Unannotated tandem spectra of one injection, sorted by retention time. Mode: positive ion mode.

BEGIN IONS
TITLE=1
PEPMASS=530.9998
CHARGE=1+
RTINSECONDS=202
195.0296 25
239.1378 29
251.0935 35
267.1194 30
269.2689 28
271.1643 25
295.2246 22
299.2186 20
309.2216 29
311.1791 16
339.2342 15
343.2811 40
383.3695 50
394.0269 15
397.4133 15
443.3712 39
449.0717 47
450.6728 15
457.2083 24
471.3257 36
473.1654 76
487.0793 100
500.0388 43
501.5113 20
509.1463 24
512.5538 15
513.3552 37
514.3569 20
END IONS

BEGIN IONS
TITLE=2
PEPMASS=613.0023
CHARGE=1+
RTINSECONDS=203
239.2946 12
269.0970 13
296.1605 12
355.0582 25
357.1727 14
441.1873 11
450.2531 11
460.9541 25
469.1038 9
475.0269 11
483.5289 15
528.1266 10
531.0429 18
533.3265 13
540.7181 15
550.8602 13
552.3672 13
553.5112 15
555.1530 17
568.9983 27
577.3027 10
581.4286 19
582.3040 53
591.1965 19
593.1135 24
595.2039 100
596.4403 23
604.8681 12
END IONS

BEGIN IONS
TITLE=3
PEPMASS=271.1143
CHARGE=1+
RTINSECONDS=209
82.9905 3
93.0948 3
112.9679 8
123.0201 5
125.0231 7
136.8990 29
138.0085 7
139.0028 5
140.1136 6
149.0895 4
152.9745 8
169.0150 3
169.9649 4
179.0656 6
181.0912 7
183.1852 4
197.0829 100
207.1046 3
210.9053 6
215.1748 2
225.1429 21
235.1289 6
236.2350 4
237.0336 3
239.2690 9
243.2244 5
253.0861 38
254.2986 7
END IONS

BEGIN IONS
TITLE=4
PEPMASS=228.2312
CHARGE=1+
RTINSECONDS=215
56.0469 8
88.0647 10
108.9941 3
110.9717 6
125.9643 2
142.8415 9
143.9902 5
154.1029 2
156.1138 6
157.9294 3
162.8571 13
164.0725 15
169.0497 13
170.1055 15
172.0412 3
174.0618 13
175.0889 11
182.0281 12
183.0346 2
186.0998 12
192.2066 18
193.1138 13
196.0562 12
200.0396 9
202.0131 2
210.1305 100
211.0942 32
END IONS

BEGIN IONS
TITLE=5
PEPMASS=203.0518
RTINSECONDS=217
113.1084 16
116.0438 19
118.0029 12
121.0729 9
128.0616 3
133.0851 7
142.0886 4
143.1409 42
146.1207 26
147.1353 20
150.1992 19
158.1780 9
161.1788 12
161.9945 3
175.2105 5
176.0968 4
185.1176 100
END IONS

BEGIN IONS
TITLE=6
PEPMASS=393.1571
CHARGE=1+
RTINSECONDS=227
132.1068 4
133.0416 3
173.0284 2
199.0781 4
227.9139 3
262.0444 4
279.0657 2
281.2098 8
288.1829 4
291.2995 3
295.2522 7
297.8262 3
302.1934 3
313.1367 4
320.2827 2
331.0956 3
333.2852 2
335.1351 9
347.0696 2
349.1323 8
357.1821 5
361.2966 10
365.2690 5
370.7093 4
375.2060 24
376.2155 15
384.4059 100
385.0656 7
END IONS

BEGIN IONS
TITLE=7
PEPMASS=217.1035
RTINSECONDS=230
73.9893 9
83.0524 13
96.0482 5
98.0997 34
111.0092 6
113.0666 12
128.0045 5
129.0101 5
138.0392 22
139.1331 4
143.0961 4
144.0296 5
154.0898 6
155.0214 44
156.0544 27
157.0618 11
158.0240 4
171.0822 6
172.0938 17
173.1095 28
175.1454 4
175.9560 4
183.1237 4
187.1476 23
189.1551 9
198.1280 4
199.1588 100
200.0252 8
END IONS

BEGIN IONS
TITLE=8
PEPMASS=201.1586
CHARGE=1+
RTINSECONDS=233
56.0685 2
58.0288 8
74.0207 100
100.0193 4
102.0064 13
112.0811 5
123.0626 12
138.0612 68
138.8490 2
145.1090 5
156.0836 39
168.0888 30
171.1195 11
173.1247 13
183.1001 11
184.1169 11
END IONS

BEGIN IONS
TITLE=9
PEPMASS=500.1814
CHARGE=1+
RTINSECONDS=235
120.0280 8
159.8767 52
166.0073 66
209.9453 4
302.2391 6
303.1297 4
306.1285 4
313.1799 10
332.8925 5
335.0568 58
341.2241 29
350.9960 4
352.0813 5
369.0829 100
380.1076 7
394.7976 7
411.2943 6
414.9037 14
415.9207 9
422.2365 5
455.3419 15
465.2377 19
468.5439 8
473.6648 7
482.1331 26
483.3241 41
483.9534 5
491.4428 18
END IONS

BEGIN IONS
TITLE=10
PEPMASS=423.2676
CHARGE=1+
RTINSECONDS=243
95.0662 7
179.0486 7
187.1351 8
210.0729 13
226.1689 9
239.9663 21
271.1263 7
279.2840 10
303.1981 9
317.0990 9
326.3810 22
338.0951 13
339.1820 8
346.0948 9
347.3597 15
360.2751 14
363.2289 31
365.3419 43
366.3623 9
377.2846 8
379.2507 19
380.1422 9
387.3775 10
391.3613 7
396.7946 12
405.2943 100
406.3574 12
414.7906 51
END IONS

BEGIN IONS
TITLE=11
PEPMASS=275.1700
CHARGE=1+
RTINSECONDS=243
99.0654 14
106.0722 17
121.8634 15
128.9532 100
175.8626 14
176.1997 13
229.9589 17
234.9170 18
263.1802 18
END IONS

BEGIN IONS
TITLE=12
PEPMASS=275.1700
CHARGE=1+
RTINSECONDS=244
59.0089 100
107.0953 2
139.1031 3
159.0405 3
172.1079 2
177.1700 2
199.1458 3
215.1250 7
217.0453 5
228.1903 2
229.1281 4
233.2439 7
239.1786 2
240.1163 4
243.2086 3
247.2503 3
257.2757 24
258.1400 31
END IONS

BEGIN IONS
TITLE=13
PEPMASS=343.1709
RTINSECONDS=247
123.0140 12
136.9555 15
139.0892 4
175.9944 3
179.1932 4
181.1307 18
182.9446 14
195.0494 18
197.1055 14
199.9597 4
211.0597 58
223.1961 3
225.1947 4
237.1709 6
239.0965 3
243.1493 3
253.1074 2
255.0988 100
256.1248 2
265.1127 3
269.1901 27
283.2218 19
285.2466 7
295.3421 5
296.2258 16
311.2859 5
325.2825 13
326.2495 3
END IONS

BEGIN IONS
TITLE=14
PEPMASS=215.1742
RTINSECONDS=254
73.0936 4
74.0867 63
78.9720 4
96.9972 100
98.0432 4
99.0791 8
111.9687 5
115.1059 14
121.1271 16
122.9948 40
125.0220 4
133.0600 4
137.0138 12
138.1189 38
155.1603 17
156.1188 22
157.1161 9
159.0904 10
169.1663 7
170.0422 4
171.0214 7
173.2214 7
179.1454 14
181.1693 6
182.1508 18
187.1429 19
197.1550 45
198.1430 12
END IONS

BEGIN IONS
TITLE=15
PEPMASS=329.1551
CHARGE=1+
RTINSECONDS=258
122.9539 13
135.9004 2
136.9572 27
137.9777 5
138.9793 5
164.9938 4
181.0393 19
182.9972 27
195.0495 21
197.0365 45
211.0649 3
237.1192 4
239.0521 5
251.0899 4
253.0430 6
255.1085 100
269.1646 12
311.2227 4
END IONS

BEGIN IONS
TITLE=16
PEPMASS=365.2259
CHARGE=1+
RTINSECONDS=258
167.9764 32
168.0535 22
174.1478 100
199.2199 19
305.1665 34
307.1505 50
312.1111 24
341.3774 24
END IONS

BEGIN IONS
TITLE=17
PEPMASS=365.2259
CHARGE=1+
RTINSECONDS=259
99.0385 10
123.1254 14
174.0932 33
176.9544 20
185.0986 17
193.0450 10
210.9393 33
219.1161 10
221.1485 17
237.1778 17
247.0427 9
248.1430 7
251.0393 12
252.3077 10
258.9803 13
265.1750 7
268.1370 8
277.1846 31
283.0760 17
289.1602 23
291.2010 31
305.1570 50
307.0729 100
317.1387 16
319.1326 26
321.1160 8
347.2419 87
348.3169 9
END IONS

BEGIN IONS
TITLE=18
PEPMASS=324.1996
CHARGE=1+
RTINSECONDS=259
128.9528 60
184.8878 100
203.8136 55
227.1180 58
248.7326 54
266.1038 65
267.1252 65
306.2508 60
306.3078 51
307.1456 72
322.3369 47
END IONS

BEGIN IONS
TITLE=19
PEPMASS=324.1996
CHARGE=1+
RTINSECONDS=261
109.0912 9
123.0516 13
138.0992 14
180.9616 24
182.9786 15
188.0965 9
193.0783 82
207.0472 11
209.0715 11
222.1167 11
225.0612 13
236.1986 10
237.1887 17
249.1412 13
250.1280 15
251.2988 12
264.1211 17
265.1689 17
266.1085 17
267.0469 39
277.1760 10
278.1232 12
279.2199 20
280.1377 10
289.2101 25
306.0971 95
307.1852 100
314.7659 16
END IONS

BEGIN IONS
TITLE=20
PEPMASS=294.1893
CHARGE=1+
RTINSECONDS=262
115.0732 13
120.9811 13
132.1214 11
175.1591 10
198.1737 11
220.2368 10
236.1039 100
257.0916 11
265.1690 12
END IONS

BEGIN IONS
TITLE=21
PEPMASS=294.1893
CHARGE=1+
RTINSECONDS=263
95.0536 4
97.0347 6
99.0691 9
101.0012 6
114.9782 5
121.0776 2
122.9759 18
130.9301 13
137.9817 3
141.0777 3
171.0056 3
180.0811 3
181.1028 3
195.0914 3
221.1032 4
231.0600 7
235.0356 2
236.0714 100
236.9823 8
238.1863 3
243.1724 2
248.1913 5
258.1486 6
259.1149 5
262.1949 2
266.2127 5
276.1476 48
277.1471 19
END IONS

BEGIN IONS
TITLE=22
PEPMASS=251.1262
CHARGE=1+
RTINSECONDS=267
107.0854 2
113.0595 2
123.0799 16
125.0593 3
129.0547 2
137.0951 3
140.1430 8
147.1162 3
149.0593 36
149.0964 3
150.0545 8
159.1167 3
163.1094 2
167.1065 3
175.1118 3
177.1275 2
187.1483 3
191.1066 2
191.1429 5
193.0830 19
193.1220 4
205.1217 65
209.1171 3
215.1429 4
233.1165 89
233.1517 7
241.9863 6
251.1250 100
END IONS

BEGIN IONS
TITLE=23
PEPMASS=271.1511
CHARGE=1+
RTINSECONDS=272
101.0589 1
102.0909 1
113.0589 1
123.0410 3
123.1162 1
128.9535 1
138.0646 3
139.0725 11
139.8824 1
145.8408 1
155.0449 1
155.0674 1
170.0440 5
181.0831 3
183.0621 7
183.1471 1
197.0780 2
197.1142 21
215.0455 2
239.1022 3
253.1427 1
266.9738 1
271.1502 100
END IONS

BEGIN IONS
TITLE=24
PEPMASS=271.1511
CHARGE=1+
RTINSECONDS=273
74.0658 4
95.0934 6
113.0093 19
123.0164 10
125.0737 5
131.0869 10
136.9034 10
137.9830 16
138.9764 84
153.1000 5
154.0651 4
155.0886 10
163.1445 6
165.0250 4
169.9973 6
171.0480 10
181.1133 12
183.1103 23
187.0922 4
197.0668 100
211.1653 23
213.0546 7
225.1833 7
229.1411 7
235.1748 4
239.1605 36
253.1420 57
254.2343 10
END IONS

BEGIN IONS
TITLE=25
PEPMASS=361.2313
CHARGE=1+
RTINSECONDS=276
95.1065 24
122.9235 50
137.0394 21
155.0580 21
169.1256 23
181.1783 41
195.0858 20
197.0609 86
211.0609 59
213.1921 54
229.1938 31
240.1790 18
242.2039 19
251.8434 19
255.0904 93
263.8468 17
269.2029 71
271.1934 32
287.1322 92
298.3136 19
299.1081 20
301.1426 37
325.1708 20
326.3289 19
327.1715 32
329.2185 27
343.2961 100
344.2351 31
END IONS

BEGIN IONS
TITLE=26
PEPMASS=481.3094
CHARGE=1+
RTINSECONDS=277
123.0606 11
137.0640 6
141.1335 8
156.9637 31
163.1152 4
181.1542 9
215.1466 12
287.2925 6
293.1661 6
295.3596 4
297.2550 5
351.2620 4
353.2468 10
361.3589 11
369.2132 48
381.3548 3
387.2691 34
396.1594 4
405.2443 100
408.3716 4
421.2084 12
423.2133 58
437.3327 9
447.2436 4
454.8853 4
463.2496 20
464.3105 13
472.1466 7
END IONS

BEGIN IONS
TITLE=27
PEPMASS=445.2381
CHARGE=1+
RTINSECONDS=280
123.0020 8
137.0128 16
180.9716 24
183.0594 6
193.0685 4
195.0333 66
197.1189 9
235.1321 4
237.1160 10
239.0565 15
253.0602 62
255.2008 16
293.1554 3
295.1636 4
297.2239 5
311.1302 35
313.2301 40
327.1686 6
329.1960 7
353.2215 4
367.3828 3
371.1743 100
385.2421 37
387.1973 5
427.1085 11
428.3461 7
429.1281 41
437.4312 6
END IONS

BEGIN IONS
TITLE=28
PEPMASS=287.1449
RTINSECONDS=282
81.0455 10
92.9869 13
94.0159 9
95.0821 11
122.9514 34
137.0137 19
138.0204 33
139.0476 37
152.0817 27
154.9373 89
169.1296 17
177.1197 11
178.9142 16
181.0995 43
183.0488 25
195.0849 92
197.0081 78
211.2384 10
213.1209 92
227.0098 10
229.1570 14
239.0692 10
251.1197 10
253.1717 10
255.0776 100
257.1630 11
269.2155 55
270.2586 28
END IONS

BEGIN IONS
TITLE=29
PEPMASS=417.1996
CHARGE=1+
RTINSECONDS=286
123.0785 10
137.0590 14
139.1248 4
181.1286 14
183.1202 5
195.0741 9
197.1357 13
209.1895 6
211.0847 35
225.1200 5
237.1734 12
255.2083 27
267.1642 5
269.0604 12
271.2082 4
281.2818 5
287.0593 7
297.2171 8
318.9670 4
329.1839 100
343.2547 23
357.1703 9
359.1524 15
372.4080 4
373.1996 7
385.2984 14
399.2380 36
400.2166 18
END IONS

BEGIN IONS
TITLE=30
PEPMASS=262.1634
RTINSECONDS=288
104.9922 48
149.0585 57
164.9241 41
198.1909 36
219.9264 39
229.9860 31
229.9974 30
234.1574 100
END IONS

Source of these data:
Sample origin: Homo sapiens
Acquired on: LTQ Orbitrap Velos
Preparation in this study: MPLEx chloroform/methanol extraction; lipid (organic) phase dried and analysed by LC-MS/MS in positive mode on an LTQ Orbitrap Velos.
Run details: method: lipidomics, positive mode; material: Calu-3 2B4 cells; time: 0 hours; treatment: MERS-CoV delta16 mutant infection
Dataset: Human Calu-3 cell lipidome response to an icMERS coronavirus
